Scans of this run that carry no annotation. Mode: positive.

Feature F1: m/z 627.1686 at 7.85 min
313.1290 Th / 184
475.1069 Th / 182
504.0568 Th / 187
521.1520 Th / 156
522.1307 Th / 184
541.5464 Th / 158
614.1854 Th / 179
616.1776 Th / 999
617.1725 Th / 413
618.3504 Th / 179
620.6488 Th / 205
624.0345 Th / 527
625.0392 Th / 234
625.3728 Th / 156

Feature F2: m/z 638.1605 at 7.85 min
379.2462 Th / 178
538.8589 Th / 204
556.1816 Th / 278
557.1606 Th / 185
558.1708 Th / 191
611.9632 Th / 193
616.1679 Th / 699
617.1653 Th / 999
618.1981 Th / 228
618.3058 Th / 178
635.1498 Th / 980
635.6479 Th / 623
636.1603 Th / 628
638.1518 Th / 191

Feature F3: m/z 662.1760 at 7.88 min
144.0773 Th / 40
485.1367 Th / 44
496.1262 Th / 43
544.1539 Th / 110
557.1713 Th / 69
558.1700 Th / 203
559.1661 Th / 355
560.1752 Th / 49
602.1531 Th / 49
614.1696 Th / 44
616.1650 Th / 79
617.1783 Th / 298
618.1815 Th / 999
619.1849 Th / 234

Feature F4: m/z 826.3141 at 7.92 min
381.2720 Th / 117
518.5196 Th / 140
545.1602 Th / 134
566.1194 Th / 117
614.1725 Th / 173
615.1729 Th / 196
616.1741 Th / 999
617.1784 Th / 582
634.7643 Th / 127
663.1178 Th / 127
673.1437 Th / 157
690.1288 Th / 117
729.3381 Th / 147
781.1423 Th / 138

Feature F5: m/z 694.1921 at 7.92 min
557.1656 Th / 290
558.1635 Th / 128
559.1707 Th / 197
603.4219 Th / 124
614.1798 Th / 176
616.0579 Th / 120
616.1777 Th / 999
617.1828 Th / 393
618.1840 Th / 263
632.1768 Th / 118
640.1129 Th / 147
650.1205 Th / 141
670.1427 Th / 354
678.1616 Th / 165

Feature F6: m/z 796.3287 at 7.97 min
332.0829 Th / 99
557.1702 Th / 174
614.1879 Th / 211
616.1764 Th / 999
617.1752 Th / 422
618.1843 Th / 186
634.1764 Th / 135
635.1707 Th / 92
663.1334 Th / 99
673.1234 Th / 99
678.6335 Th / 129
698.5195 Th / 142
700.2458 Th / 95
752.9765 Th / 90

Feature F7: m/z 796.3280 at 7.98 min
131.0013 Th / 62
332.9648 Th / 49
412.1006 Th / 48
548.4460 Th / 52
586.9776 Th / 54
614.1865 Th / 155
616.0862 Th / 47
616.1732 Th / 999
617.1765 Th / 337
618.1877 Th / 84
635.1959 Th / 49
662.0219 Th / 50
663.4462 Th / 48
664.1295 Th / 54

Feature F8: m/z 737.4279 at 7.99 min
184.0770 Th / 110
240.9020 Th / 126
321.9878 Th / 146
392.9996 Th / 126
448.9974 Th / 128
482.9606 Th / 116
572.1256 Th / 124
614.1534 Th / 124
615.1545 Th / 142
616.1819 Th / 134
644.0089 Th / 999
645.0154 Th / 265
674.4614 Th / 120
737.4304 Th / 201

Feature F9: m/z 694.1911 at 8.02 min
368.9803 Th / 160
436.1942 Th / 158
437.1925 Th / 411
438.1832 Th / 145
532.8701 Th / 151
557.1754 Th / 160
558.1616 Th / 235
614.1695 Th / 179
616.1736 Th / 999
617.1833 Th / 294
618.1928 Th / 158
636.3900 Th / 221
640.5538 Th / 154
652.1420 Th / 215

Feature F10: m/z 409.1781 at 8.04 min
169.9668 Th / 294
171.9634 Th / 137
181.9647 Th / 151
194.0058 Th / 134
212.0173 Th / 362
213.0179 Th / 146
214.0135 Th / 185
236.0531 Th / 335
254.0618 Th / 643
256.0612 Th / 254
323.2247 Th / 127
373.1244 Th / 135
391.0672 Th / 117
409.1764 Th / 999

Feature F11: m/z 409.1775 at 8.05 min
151.9677 Th / 129
179.9675 Th / 176
184.0793 Th / 124
194.0018 Th / 178
212.0145 Th / 566
214.0133 Th / 242
220.9523 Th / 146
224.0088 Th / 166
236.0480 Th / 274
238.0543 Th / 178
254.0647 Th / 468
258.0530 Th / 127
346.9667 Th / 120
409.1763 Th / 999

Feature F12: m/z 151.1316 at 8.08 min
106.0704 Th / 26
107.0668 Th / 24
119.0200 Th / 27
120.0821 Th / 66
122.0923 Th / 27
128.9479 Th / 27
130.0236 Th / 29
133.0708 Th / 26
134.0958 Th / 426
135.1043 Th / 999
136.1057 Th / 126
137.1118 Th / 44
149.0476 Th / 24
151.1307 Th / 427

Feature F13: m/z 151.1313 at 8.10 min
91.0515 Th / 29
93.0717 Th / 32
106.0618 Th / 28
107.0748 Th / 25
115.0543 Th / 28
117.0632 Th / 24
118.0666 Th / 26
120.0796 Th / 189
121.0876 Th / 55
132.0763 Th / 24
134.0965 Th / 286
135.1046 Th / 999
136.1089 Th / 162
151.1311 Th / 261

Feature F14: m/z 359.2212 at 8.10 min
142.9758 Th / 165
216.9620 Th / 148
241.1088 Th / 172
283.0960 Th / 127
299.9344 Th / 143
299.9792 Th / 170
300.9072 Th / 139
303.0860 Th / 165
308.9942 Th / 191
315.0794 Th / 127
337.1320 Th / 172
346.0848 Th / 129
357.2042 Th / 339
359.2200 Th / 999

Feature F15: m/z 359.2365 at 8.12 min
121.0280 Th / 120
149.1326 Th / 124
181.1558 Th / 133
221.0262 Th / 120
223.0338 Th / 161
237.0745 Th / 129
248.0054 Th / 122
261.9164 Th / 129
270.1284 Th / 131
281.1871 Th / 124
312.0663 Th / 122
346.0738 Th / 122
349.0901 Th / 255
359.2383 Th / 999

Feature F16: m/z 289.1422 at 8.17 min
141.0121 Th / 92
156.9837 Th / 77
169.9816 Th / 97
194.9937 Th / 92
196.9802 Th / 107
203.9227 Th / 89
228.0699 Th / 97
239.0551 Th / 79
241.8881 Th / 94
247.0191 Th / 71
256.1732 Th / 74
274.9019 Th / 85
287.1385 Th / 101
289.1402 Th / 999

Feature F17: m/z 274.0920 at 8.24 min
96.0810 Th / 158
97.0889 Th / 60
110.0987 Th / 67
111.0956 Th / 57
124.1106 Th / 61
138.1267 Th / 65
139.1356 Th / 999
140.1426 Th / 538
141.1458 Th / 63
160.1040 Th / 91
161.1116 Th / 72
172.1128 Th / 113
244.0786 Th / 51
274.0890 Th / 420

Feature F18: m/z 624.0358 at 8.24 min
247.9319 Th / 20
331.9551 Th / 25
393.9668 Th / 21
413.9756 Th / 43
455.9879 Th / 46
475.9927 Th / 43
477.9885 Th / 41
540.0045 Th / 120
558.0154 Th / 46
622.0292 Th / 999
624.0366 Th / 25

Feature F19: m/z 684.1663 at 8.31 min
237.0929 Th / 154
298.1758 Th / 151
390.4394 Th / 154
520.4564 Th / 149
521.1426 Th / 262
522.1430 Th / 225
576.8907 Th / 149
579.1332 Th / 169
594.1797 Th / 156
626.1554 Th / 136
638.1490 Th / 203
655.2795 Th / 158
656.1629 Th / 999
657.1693 Th / 560

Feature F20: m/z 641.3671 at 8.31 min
135.0063 Th / 165
175.0737 Th / 197
247.9647 Th / 194
263.1579 Th / 182
327.1508 Th / 165
333.2443 Th / 180
391.1512 Th / 180
438.5164 Th / 168
438.9208 Th / 170
465.3386 Th / 191
560.8990 Th / 215
638.3933 Th / 170
639.6573 Th / 170
641.3652 Th / 999

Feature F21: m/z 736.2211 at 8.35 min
377.0018 Th / 158
422.0827 Th / 165
482.2305 Th / 189
617.1716 Th / 137
631.1568 Th / 263
632.1662 Th / 268
633.1687 Th / 363
644.0120 Th / 999
645.0048 Th / 184
646.0256 Th / 147
659.1727 Th / 182
675.1697 Th / 147
676.1681 Th / 140
718.1971 Th / 245

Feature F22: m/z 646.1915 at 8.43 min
296.8851 Th / 73
359.0287 Th / 55
376.9709 Th / 62
397.0222 Th / 61
415.1402 Th / 63
448.9425 Th / 62
486.2068 Th / 78
494.9256 Th / 65
548.9400 Th / 58
557.1584 Th / 60
603.1630 Th / 100
631.1578 Th / 66
644.0098 Th / 999
646.1859 Th / 148

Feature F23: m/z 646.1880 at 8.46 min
300.9969 Th / 79
377.9141 Th / 73
412.1286 Th / 72
453.9574 Th / 80
466.1183 Th / 87
517.5728 Th / 100
542.1671 Th / 67
559.1283 Th / 87
596.2568 Th / 68
623.6867 Th / 68
625.9950 Th / 70
631.1523 Th / 105
644.0103 Th / 999
646.1855 Th / 157

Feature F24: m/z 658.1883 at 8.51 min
418.9442 Th / 35
444.8446 Th / 35
543.1478 Th / 44
555.1846 Th / 35
557.1597 Th / 224
558.1650 Th / 134
559.1808 Th / 45
562.4698 Th / 39
614.1792 Th / 68
614.4421 Th / 36
615.1758 Th / 56
616.1734 Th / 999
617.1776 Th / 540
618.1793 Th / 142

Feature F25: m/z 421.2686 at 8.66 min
154.0861 Th / 59
225.1256 Th / 100
234.0538 Th / 61
261.0605 Th / 82
262.0003 Th / 73
269.0731 Th / 59
282.1091 Th / 74
287.9689 Th / 61
301.0489 Th / 60
350.2207 Th / 161
391.2065 Th / 59
400.0894 Th / 61
400.9138 Th / 76
421.2645 Th / 999

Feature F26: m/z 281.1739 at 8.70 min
106.0786 Th / 115
124.0277 Th / 102
125.0033 Th / 158
165.1565 Th / 117
169.0489 Th / 121
182.0892 Th / 97
209.0129 Th / 108
220.9789 Th / 145
221.9295 Th / 137
224.0902 Th / 106
247.2382 Th / 152
253.1879 Th / 117
257.0184 Th / 119
281.1713 Th / 999

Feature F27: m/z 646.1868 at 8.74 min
157.9827 Th / 69
270.9828 Th / 57
274.1732 Th / 72
345.1080 Th / 57
382.9135 Th / 59
418.9643 Th / 68
464.0837 Th / 79
522.9973 Th / 57
524.9152 Th / 65
562.8283 Th / 60
591.1455 Th / 61
607.8393 Th / 65
644.0113 Th / 999
646.1851 Th / 130

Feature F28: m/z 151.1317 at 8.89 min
91.0534 Th / 23
119.0747 Th / 33
120.0814 Th / 128
121.0828 Th / 38
132.0048 Th / 20
134.0969 Th / 332
135.1043 Th / 999
136.1080 Th / 109
149.1346 Th / 37
151.1310 Th / 280

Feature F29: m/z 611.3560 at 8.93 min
166.0914 Th / 122
189.0428 Th / 92
206.9951 Th / 111
264.9269 Th / 97
281.1740 Th / 87
317.1723 Th / 999
318.1759 Th / 254
367.0905 Th / 104
410.8248 Th / 124
463.2312 Th / 110
501.2637 Th / 96
530.1493 Th / 85
557.1781 Th / 155
586.1696 Th / 87

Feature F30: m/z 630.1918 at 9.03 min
309.1341 Th / 128
390.8600 Th / 151
413.9244 Th / 117
455.4129 Th / 136
473.5594 Th / 115
525.0156 Th / 136
528.6288 Th / 115
557.1628 Th / 515
557.2568 Th / 149
558.1693 Th / 212
571.1829 Th / 249
572.1890 Th / 186
628.2063 Th / 165
630.1867 Th / 999

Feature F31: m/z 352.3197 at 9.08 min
176.9959 Th / 107
184.0710 Th / 96
195.9230 Th / 96
242.0645 Th / 104
267.1502 Th / 86
280.9535 Th / 107
305.9928 Th / 111
310.0128 Th / 99
312.0204 Th / 116
317.2875 Th / 91
331.1946 Th / 151
333.2704 Th / 89
350.2291 Th / 198
352.3201 Th / 999

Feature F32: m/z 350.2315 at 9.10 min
147.1198 Th / 102
154.1268 Th / 82
161.1301 Th / 87
193.0173 Th / 102
193.9946 Th / 107
237.1426 Th / 107
251.0895 Th / 74
260.9832 Th / 84
270.0336 Th / 77
273.0934 Th / 107
300.1102 Th / 126
300.9969 Th / 79
306.9021 Th / 75
350.2278 Th / 999

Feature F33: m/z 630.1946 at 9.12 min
498.1486 Th / 79
499.1446 Th / 55
514.1917 Th / 33
556.1574 Th / 36
557.1612 Th / 410
558.1688 Th / 132
559.1675 Th / 76
569.1776 Th / 36
571.1754 Th / 379
572.1796 Th / 121
573.1782 Th / 38
628.1950 Th / 95
628.3275 Th / 31
630.1906 Th / 999

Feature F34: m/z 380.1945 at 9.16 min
119.9598 Th / 131
140.0472 Th / 117
172.0820 Th / 133
178.0912 Th / 121
217.1115 Th / 122
240.1209 Th / 122
270.0859 Th / 140
282.1165 Th / 437
289.1283 Th / 128
294.1754 Th / 135
331.2165 Th / 121
337.1575 Th / 124
341.2076 Th / 189
380.1915 Th / 999

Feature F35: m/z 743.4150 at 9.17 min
135.0108 Th / 64
184.0738 Th / 85
267.2414 Th / 72
301.0832 Th / 63
375.2377 Th / 75
380.1963 Th / 72
421.0404 Th / 60
463.0211 Th / 61
482.8378 Th / 62
548.2786 Th / 59
572.9014 Th / 65
586.1674 Th / 64
630.1795 Th / 59
743.4117 Th / 999

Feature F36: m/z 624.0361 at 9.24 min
125.9933 Th / 30
287.9497 Th / 22
289.9452 Th / 28
331.9563 Th / 33
393.9728 Th / 55
413.9747 Th / 22
415.9674 Th / 32
455.9851 Th / 59
475.9931 Th / 30
477.9886 Th / 78
540.0042 Th / 103
558.0161 Th / 59
622.0298 Th / 999
624.0354 Th / 28

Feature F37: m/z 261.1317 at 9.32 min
136.0234 Th / 209
136.0721 Th / 206
149.0136 Th / 250
151.0302 Th / 392
164.9418 Th / 199
173.9250 Th / 209
175.0211 Th / 183
177.0077 Th / 260
184.9877 Th / 177
193.1198 Th / 212
207.0975 Th / 215
222.1743 Th / 193
259.2802 Th / 183
261.1303 Th / 999

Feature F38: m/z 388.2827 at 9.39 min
123.1413 Th / 96
230.9554 Th / 120
238.9783 Th / 122
243.0752 Th / 142
248.0682 Th / 112
273.9559 Th / 128
278.0823 Th / 124
299.0882 Th / 138
320.9246 Th / 151
346.9482 Th / 110
357.8569 Th / 128
358.6630 Th / 149
384.9610 Th / 98
388.2817 Th / 999

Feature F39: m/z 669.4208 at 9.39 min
297.1183 Th / 179
299.1389 Th / 144
305.0121 Th / 146
356.1760 Th / 175
480.2137 Th / 365
557.1600 Th / 230
558.1572 Th / 188
622.0394 Th / 236
628.2029 Th / 150
630.1896 Th / 895
631.1921 Th / 320
653.2572 Th / 307
654.2460 Th / 172
669.4156 Th / 999

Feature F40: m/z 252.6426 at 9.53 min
102.9152 Th / 119
118.9223 Th / 554
136.9313 Th / 999
137.9660 Th / 128
154.9399 Th / 424
157.9753 Th / 155
170.0051 Th / 117
172.9520 Th / 268
177.9558 Th / 109
195.1329 Th / 107
195.9873 Th / 115
201.1106 Th / 136
201.8676 Th / 115
209.0360 Th / 132

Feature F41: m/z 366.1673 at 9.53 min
130.1590 Th / 177
143.1175 Th / 60
156.1350 Th / 59
160.9585 Th / 57
194.0140 Th / 108
199.1784 Th / 999
200.1822 Th / 74
220.9316 Th / 53
237.0173 Th / 237
256.9480 Th / 71
317.1247 Th / 59
327.2337 Th / 51
334.2916 Th / 60
345.2155 Th / 50

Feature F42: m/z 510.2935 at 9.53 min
167.9768 Th / 321
184.0729 Th / 331
196.9749 Th / 253
212.0681 Th / 161
214.9897 Th / 244
216.9837 Th / 331
232.9984 Th / 171
243.0225 Th / 166
281.9721 Th / 186
405.0688 Th / 166
449.2393 Th / 339
473.7373 Th / 168
485.2682 Th / 306
510.2924 Th / 999

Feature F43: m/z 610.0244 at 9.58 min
196.1126 Th / 130
210.1205 Th / 135
232.1289 Th / 143
328.1342 Th / 137
332.8774 Th / 135
365.1324 Th / 265
366.1322 Th / 165
366.8883 Th / 141
388.7068 Th / 133
556.3412 Th / 135
568.0009 Th / 153
602.6643 Th / 133
606.3488 Th / 143
610.0214 Th / 999

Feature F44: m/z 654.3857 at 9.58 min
167.0983 Th / 184
312.3261 Th / 250
365.1389 Th / 233
450.2674 Th / 221
474.9420 Th / 195
556.1534 Th / 181
609.6858 Th / 276
614.1741 Th / 267
616.1691 Th / 999
617.1819 Th / 195
624.7040 Th / 212
634.6339 Th / 204
652.3992 Th / 198
654.3821 Th / 807

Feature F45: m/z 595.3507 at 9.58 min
155.0994 Th / 132
254.1483 Th / 154
272.9521 Th / 132
284.1148 Th / 158
291.2344 Th / 136
302.1755 Th / 146
365.1395 Th / 306
485.2943 Th / 140
498.5315 Th / 160
502.5521 Th / 138
509.2081 Th / 148
553.6453 Th / 166
593.6844 Th / 134
595.3461 Th / 999

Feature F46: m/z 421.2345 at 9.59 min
146.9807 Th / 96
149.0208 Th / 89
166.9799 Th / 85
180.9577 Th / 81
199.1425 Th / 81
214.9673 Th / 95
221.0567 Th / 190
223.1199 Th / 92
232.9193 Th / 85
312.9317 Th / 80
321.1429 Th / 109
323.9620 Th / 81
368.0327 Th / 81
421.2316 Th / 999

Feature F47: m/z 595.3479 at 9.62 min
188.1000 Th / 155
202.1166 Th / 155
221.1358 Th / 159
232.1244 Th / 182
247.2164 Th / 153
270.1450 Th / 159
279.1819 Th / 147
365.1390 Th / 159
509.5767 Th / 149
530.3510 Th / 218
537.9725 Th / 155
567.6739 Th / 149
593.6849 Th / 204
595.3446 Th / 999

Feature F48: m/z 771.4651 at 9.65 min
146.0958 Th / 228
177.1081 Th / 183
222.1432 Th / 183
225.1313 Th / 189
265.1635 Th / 213
279.0623 Th / 180
372.1756 Th / 216
527.3077 Th / 201
599.6541 Th / 195
656.8143 Th / 204
705.2369 Th / 213
760.4330 Th / 228
768.9964 Th / 201
771.4656 Th / 999

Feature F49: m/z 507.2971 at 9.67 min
104.1072 Th / 137
163.0245 Th / 76
178.1098 Th / 80
203.0456 Th / 76
248.1324 Th / 79
316.1756 Th / 76
316.6996 Th / 79
327.2949 Th / 78
356.1159 Th / 86
473.2955 Th / 87
477.9344 Th / 80
482.5669 Th / 77
505.2841 Th / 105
507.2941 Th / 999

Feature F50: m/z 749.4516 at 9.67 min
121.0653 Th / 69
221.1406 Th / 43
291.2325 Th / 63
340.7116 Th / 48
392.0689 Th / 43
404.2801 Th / 84
415.0469 Th / 47
573.3553 Th / 43
615.3008 Th / 50
629.3608 Th / 45
712.3311 Th / 44
746.4311 Th / 43
747.4725 Th / 45
749.4458 Th / 999

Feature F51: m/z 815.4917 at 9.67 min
104.1098 Th / 124
144.0749 Th / 104
173.0965 Th / 107
184.0728 Th / 999
459.9346 Th / 109
477.1915 Th / 106
502.0616 Th / 151
604.8552 Th / 115
697.0265 Th / 106
714.9575 Th / 117
771.9772 Th / 205
778.5622 Th / 130
813.6865 Th / 262
815.4907 Th / 428

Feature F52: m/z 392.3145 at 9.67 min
118.9983 Th / 109
134.9855 Th / 91
212.0507 Th / 99
241.0554 Th / 122
256.0715 Th / 114
267.0739 Th / 168
292.8423 Th / 96
300.0896 Th / 91
310.0096 Th / 106
337.0700 Th / 96
341.0019 Th / 93
349.0056 Th / 112
358.0263 Th / 109
392.3127 Th / 999

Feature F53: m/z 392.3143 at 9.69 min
230.9644 Th / 165
271.0549 Th / 173
284.9776 Th / 158
296.0968 Th / 170
304.9911 Th / 158
325.2134 Th / 153
331.2129 Th / 153
349.0493 Th / 155
350.0241 Th / 175
358.0149 Th / 160
373.9590 Th / 163
378.0689 Th / 188
382.0379 Th / 168
392.3116 Th / 999

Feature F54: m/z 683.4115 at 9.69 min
146.0909 Th / 120
221.1357 Th / 94
265.1536 Th / 117
341.2113 Th / 141
365.1355 Th / 410
366.1387 Th / 180
397.2361 Th / 104
397.7281 Th / 127
501.3304 Th / 97
540.9213 Th / 98
575.9733 Th / 121
576.8286 Th / 97
664.3641 Th / 98
683.4052 Th / 999

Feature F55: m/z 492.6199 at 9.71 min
102.0680 Th / 423
133.0837 Th / 386
177.1072 Th / 587
224.8982 Th / 370
254.1482 Th / 333
336.0949 Th / 391
379.1570 Th / 370
419.1803 Th / 491
445.1888 Th / 402
446.2854 Th / 507
463.2695 Th / 354
463.9423 Th / 402
489.3272 Th / 344
490.9453 Th / 999

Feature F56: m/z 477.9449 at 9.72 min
105.0337 Th / 111
179.0326 Th / 120
188.0971 Th / 115
204.1047 Th / 136
218.1096 Th / 118
256.1637 Th / 105
277.0874 Th / 113
317.1600 Th / 118
353.1774 Th / 110
371.1701 Th / 139
434.2694 Th / 110
475.9435 Th / 219
476.2764 Th / 138
477.9440 Th / 999

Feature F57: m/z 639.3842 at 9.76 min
121.0653 Th / 31
155.0990 Th / 30
234.1481 Th / 34
243.1527 Th / 34
322.9757 Th / 33
337.1042 Th / 52
341.2063 Th / 98
402.9166 Th / 32
563.8252 Th / 33
596.3054 Th / 31
604.8992 Th / 32
636.8701 Th / 54
637.3865 Th / 45
639.3817 Th / 999

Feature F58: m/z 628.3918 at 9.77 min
134.0898 Th / 181
232.1303 Th / 177
289.7073 Th / 164
322.9731 Th / 842
323.9745 Th / 252
324.9711 Th / 999
325.9731 Th / 172
451.2319 Th / 211
495.2531 Th / 194
557.1630 Th / 248
571.1642 Th / 170
595.3550 Th / 252
625.3417 Th / 215
628.3967 Th / 170

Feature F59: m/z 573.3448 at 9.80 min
175.1212 Th / 91
221.1524 Th / 92
286.1413 Th / 95
313.8866 Th / 94
316.1579 Th / 89
413.5036 Th / 85
526.5994 Th / 88
543.6976 Th / 98
558.4142 Th / 88
570.0186 Th / 94
570.8409 Th / 85
571.2946 Th / 98
571.3738 Th / 88
573.3391 Th / 999

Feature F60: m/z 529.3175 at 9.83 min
143.0520 Th / 132
199.1313 Th / 126
215.1192 Th / 146
277.9860 Th / 138
349.1609 Th / 124
391.0844 Th / 126
409.7847 Th / 144
459.3031 Th / 146
465.2079 Th / 124
496.7779 Th / 144
509.9271 Th / 136
526.6085 Th / 243
527.2571 Th / 126
529.3174 Th / 999

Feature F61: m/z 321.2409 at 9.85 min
98.9743 Th / 74
110.9733 Th / 90
139.0082 Th / 86
143.1019 Th / 75
146.9027 Th / 67
173.1331 Th / 72
176.9113 Th / 71
244.0504 Th / 68
264.2664 Th / 68
302.2205 Th / 72
303.2281 Th / 117
319.2178 Th / 81
319.3222 Th / 72
321.2370 Th / 999

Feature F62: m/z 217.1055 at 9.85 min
100.9901 Th / 121
106.0601 Th / 89
107.0874 Th / 85
130.9990 Th / 112
137.0279 Th / 108
161.1453 Th / 92
168.9350 Th / 103
171.0368 Th / 112
173.0179 Th / 84
175.9517 Th / 91
177.0092 Th / 98
177.1205 Th / 123
198.9965 Th / 94
217.1036 Th / 999

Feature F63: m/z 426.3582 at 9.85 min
136.9347 Th / 45
144.0988 Th / 42
214.9265 Th / 46
239.0674 Th / 45
249.1790 Th / 44
253.9643 Th / 44
265.2509 Th / 45
271.9305 Th / 42
317.0573 Th / 48
338.9139 Th / 54
355.2140 Th / 104
367.2897 Th / 62
376.6656 Th / 45
426.3559 Th / 999

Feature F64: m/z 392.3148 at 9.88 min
149.0232 Th / 228
165.9836 Th / 92
241.0562 Th / 98
256.0745 Th / 100
275.0505 Th / 96
302.1396 Th / 132
303.1032 Th / 121
323.2031 Th / 107
324.9658 Th / 92
345.2448 Th / 117
349.0083 Th / 124
360.0020 Th / 209
390.3010 Th / 143
392.3121 Th / 999

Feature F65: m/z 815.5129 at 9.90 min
98.9842 Th / 70
183.8687 Th / 79
184.0730 Th / 999
185.0731 Th / 108
186.0746 Th / 68
243.9758 Th / 79
637.2386 Th / 76
644.0287 Th / 67
677.1099 Th / 68
708.8296 Th / 65
811.6453 Th / 73
812.6437 Th / 73
813.6819 Th / 161
815.5069 Th / 600

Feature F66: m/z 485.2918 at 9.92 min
144.0797 Th / 159
172.1201 Th / 177
215.0987 Th / 133
221.1387 Th / 133
254.0627 Th / 150
306.8639 Th / 130
347.2299 Th / 137
353.8997 Th / 146
423.0234 Th / 133
430.8777 Th / 133
482.2817 Th / 177
482.7888 Th / 135
483.2949 Th / 133
485.2897 Th / 999

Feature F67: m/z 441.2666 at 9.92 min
180.0593 Th / 134
212.0188 Th / 148
244.1250 Th / 146
293.6875 Th / 200
362.4456 Th / 170
362.6806 Th / 137
369.4545 Th / 165
399.2902 Th / 153
400.2485 Th / 155
419.1845 Th / 221
419.2253 Th / 137
419.8041 Th / 170
439.2336 Th / 163
441.2633 Th / 999

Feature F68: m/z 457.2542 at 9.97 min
95.0366 Th / 85
108.0452 Th / 81
150.1040 Th / 76
159.0025 Th / 94
186.9934 Th / 84
217.0998 Th / 76
221.1760 Th / 258
236.1616 Th / 129
244.0793 Th / 110
267.9936 Th / 83
285.1374 Th / 387
287.1361 Th / 76
334.1423 Th / 75
457.2523 Th / 999

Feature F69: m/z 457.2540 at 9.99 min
150.0872 Th / 187
151.0991 Th / 109
164.1061 Th / 173
193.1396 Th / 137
207.1526 Th / 149
221.1704 Th / 272
236.1610 Th / 276
238.9536 Th / 161
260.0758 Th / 102
285.1379 Th / 362
330.2574 Th / 114
399.9738 Th / 125
441.3340 Th / 111
457.2512 Th / 999

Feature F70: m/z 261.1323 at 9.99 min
136.9440 Th / 94
143.9913 Th / 84
147.0836 Th / 146
148.9504 Th / 159
206.0827 Th / 111
215.0666 Th / 77
218.9923 Th / 102
219.9859 Th / 115
220.9986 Th / 123
222.1857 Th / 102
241.9965 Th / 65
255.1200 Th / 67
259.2845 Th / 230
261.1319 Th / 999

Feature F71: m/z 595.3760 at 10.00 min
236.0889 Th / 65
280.9870 Th / 73
301.1419 Th / 81
352.3252 Th / 69
403.2442 Th / 69
416.2071 Th / 75
455.6933 Th / 83
461.2158 Th / 71
492.9218 Th / 72
503.8824 Th / 69
535.8786 Th / 76
567.2199 Th / 95
576.7807 Th / 87
595.3834 Th / 999

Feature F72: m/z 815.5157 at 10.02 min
135.0062 Th / 111
184.0734 Th / 999
228.1390 Th / 101
291.1655 Th / 94
402.2494 Th / 98
416.9705 Th / 90
505.2545 Th / 98
514.1237 Th / 114
720.1759 Th / 124
811.6591 Th / 109
811.6758 Th / 95
811.6943 Th / 170
813.6740 Th / 265
815.5137 Th / 503

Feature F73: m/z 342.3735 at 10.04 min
95.0443 Th / 116
105.0317 Th / 161
174.9025 Th / 104
204.0961 Th / 116
214.9323 Th / 122
232.9375 Th / 110
256.0267 Th / 112
260.9799 Th / 131
264.2631 Th / 104
298.9666 Th / 116
310.3143 Th / 230
324.3203 Th / 167
324.3597 Th / 131
342.3721 Th / 999

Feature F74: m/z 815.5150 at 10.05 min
124.9980 Th / 154
155.1415 Th / 81
184.0734 Th / 999
185.0726 Th / 184
186.0757 Th / 181
348.9451 Th / 108
598.9128 Th / 83
644.0165 Th / 127
666.8228 Th / 93
676.3641 Th / 93
744.7251 Th / 93
779.9727 Th / 110
813.6881 Th / 185
815.5142 Th / 345

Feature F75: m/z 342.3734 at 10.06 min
98.9762 Th / 92
105.0296 Th / 86
159.0777 Th / 94
174.1821 Th / 71
180.9416 Th / 80
186.0148 Th / 79
242.9819 Th / 77
266.9486 Th / 85
268.0586 Th / 109
284.9708 Th / 70
310.2968 Th / 76
324.3561 Th / 67
340.2671 Th / 86
342.3713 Th / 999

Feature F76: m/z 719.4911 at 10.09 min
141.1020 Th / 116
233.0743 Th / 133
316.1896 Th / 148
327.2119 Th / 127
330.8435 Th / 123
372.0640 Th / 123
468.6954 Th / 142
537.1785 Th / 127
572.8538 Th / 121
576.5560 Th / 174
577.5713 Th / 294
578.5383 Th / 161
648.4301 Th / 125
719.4866 Th / 999

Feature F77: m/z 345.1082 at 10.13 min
156.1394 Th / 171
163.0736 Th / 32
189.0482 Th / 31
254.0024 Th / 37
258.9553 Th / 26
281.2006 Th / 33
287.9485 Th / 28
298.2205 Th / 27
306.6757 Th / 30
326.1617 Th / 33
342.3998 Th / 30
343.3506 Th / 30
343.3827 Th / 25
345.1068 Th / 999

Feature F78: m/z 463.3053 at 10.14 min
95.0482 Th / 56
155.0654 Th / 60
171.0624 Th / 62
199.0938 Th / 66
241.9811 Th / 39
243.1234 Th / 46
260.0004 Th / 40
327.6910 Th / 52
337.1525 Th / 44
377.1936 Th / 84
420.3181 Th / 40
430.7744 Th / 51
451.1378 Th / 45
463.3024 Th / 999

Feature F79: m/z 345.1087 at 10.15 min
59.9691 Th / 27
156.1370 Th / 275
163.0710 Th / 32
184.0752 Th / 34
280.8669 Th / 30
287.3130 Th / 31
291.1623 Th / 35
300.6725 Th / 31
302.0406 Th / 31
305.2449 Th / 28
322.0843 Th / 38
343.2066 Th / 29
343.3137 Th / 45
345.1055 Th / 999

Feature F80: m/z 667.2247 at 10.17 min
156.1390 Th / 77
157.1422 Th / 79
173.1279 Th / 92
320.9958 Th / 109
344.2325 Th / 95
345.1073 Th / 999
346.1090 Th / 227
346.2652 Th / 179
347.0926 Th / 128
363.1241 Th / 125
397.7401 Th / 75
517.7812 Th / 102
622.0527 Th / 87
664.7075 Th / 84

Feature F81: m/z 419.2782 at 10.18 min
149.1326 Th / 37
155.0696 Th / 34
156.8841 Th / 38
199.0892 Th / 36
264.2632 Th / 35
293.1363 Th / 62
318.2278 Th / 35
327.1508 Th / 37
333.1653 Th / 93
334.1568 Th / 32
355.6577 Th / 48
370.1012 Th / 32
406.1789 Th / 32
419.2762 Th / 999

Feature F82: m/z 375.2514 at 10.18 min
112.9929 Th / 86
120.0797 Th / 93
154.9581 Th / 73
162.9465 Th / 71
172.0847 Th / 76
172.1238 Th / 68
187.0859 Th / 76
212.0043 Th / 73
279.9205 Th / 87
281.7748 Th / 79
291.1657 Th / 101
313.1078 Th / 78
331.2274 Th / 83
375.2500 Th / 999

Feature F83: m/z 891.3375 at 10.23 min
175.1527 Th / 85
270.3142 Th / 868
271.3212 Th / 68
341.1966 Th / 72
374.1783 Th / 72
451.0616 Th / 101
477.9856 Th / 73
506.3604 Th / 64
617.2026 Th / 92
622.0267 Th / 999
623.0265 Th / 186
733.0404 Th / 65
775.8820 Th / 63
795.6020 Th / 77

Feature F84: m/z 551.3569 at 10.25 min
134.9230 Th / 108
155.0597 Th / 131
184.0740 Th / 427
185.0805 Th / 131
188.0616 Th / 112
378.8547 Th / 106
382.8122 Th / 118
426.3247 Th / 110
493.9604 Th / 108
517.0114 Th / 118
518.1251 Th / 106
526.6447 Th / 104
528.7888 Th / 110
551.3535 Th / 999

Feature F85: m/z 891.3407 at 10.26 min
268.2313 Th / 60
270.3161 Th / 389
271.3191 Th / 129
407.2704 Th / 73
415.9715 Th / 73
481.1511 Th / 70
486.9439 Th / 64
544.3192 Th / 82
552.8446 Th / 71
622.0278 Th / 999
623.0324 Th / 344
725.4678 Th / 89
744.9315 Th / 66
770.7349 Th / 67

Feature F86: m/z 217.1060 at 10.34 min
100.9940 Th / 131
127.0475 Th / 136
131.0035 Th / 165
133.0708 Th / 100
151.0465 Th / 160
168.1185 Th / 151
173.0833 Th / 143
174.9947 Th / 74
196.0289 Th / 112
206.0712 Th / 86
215.1248 Th / 117
217.1041 Th / 999

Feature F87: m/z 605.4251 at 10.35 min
162.0864 Th / 157
195.0966 Th / 120
226.9412 Th / 123
240.2288 Th / 111
245.9442 Th / 116
248.9088 Th / 141
276.0911 Th / 148
300.9174 Th / 116
350.3070 Th / 125
419.1069 Th / 148
437.8622 Th / 136
472.9117 Th / 141
602.6494 Th / 132
605.4189 Th / 999

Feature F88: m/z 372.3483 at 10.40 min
200.1886 Th / 164
239.9390 Th / 155
301.8503 Th / 184
303.9979 Th / 166
307.9874 Th / 184
310.3109 Th / 193
311.2929 Th / 619
312.3053 Th / 178
328.9927 Th / 170
353.9895 Th / 187
363.0634 Th / 214
370.3336 Th / 172
370.7369 Th / 172
372.3466 Th / 999

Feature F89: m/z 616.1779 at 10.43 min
101.0521 Th / 99
135.0201 Th / 129
255.0755 Th / 105
382.1973 Th / 105
449.0434 Th / 131
498.1565 Th / 103
538.0322 Th / 110
557.1611 Th / 577
558.1620 Th / 335
596.4073 Th / 99
597.0782 Th / 107
600.1214 Th / 122
614.1761 Th / 223
616.1771 Th / 999

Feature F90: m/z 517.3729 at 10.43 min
104.1077 Th / 120
133.0869 Th / 107
179.1018 Th / 107
182.1053 Th / 105
243.9384 Th / 110
264.9559 Th / 107
276.9483 Th / 114
357.1455 Th / 114
366.9301 Th / 114
417.9954 Th / 134
422.1396 Th / 118
470.1787 Th / 120
493.9959 Th / 151
517.3720 Th / 999

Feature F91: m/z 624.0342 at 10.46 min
248.9130 Th / 25
290.9261 Th / 23
331.9583 Th / 24
373.9662 Th / 30
393.9711 Th / 30
413.9764 Th / 34
455.9870 Th / 27
475.9866 Th / 41
477.9884 Th / 62
540.0043 Th / 128
541.0101 Th / 27
558.0190 Th / 60
622.0294 Th / 999

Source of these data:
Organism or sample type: Streptococcus mutans
Instrument: maXis
Preparation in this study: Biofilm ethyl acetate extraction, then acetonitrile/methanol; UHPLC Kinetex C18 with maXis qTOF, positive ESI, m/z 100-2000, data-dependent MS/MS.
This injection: material: biofilm extract
Project: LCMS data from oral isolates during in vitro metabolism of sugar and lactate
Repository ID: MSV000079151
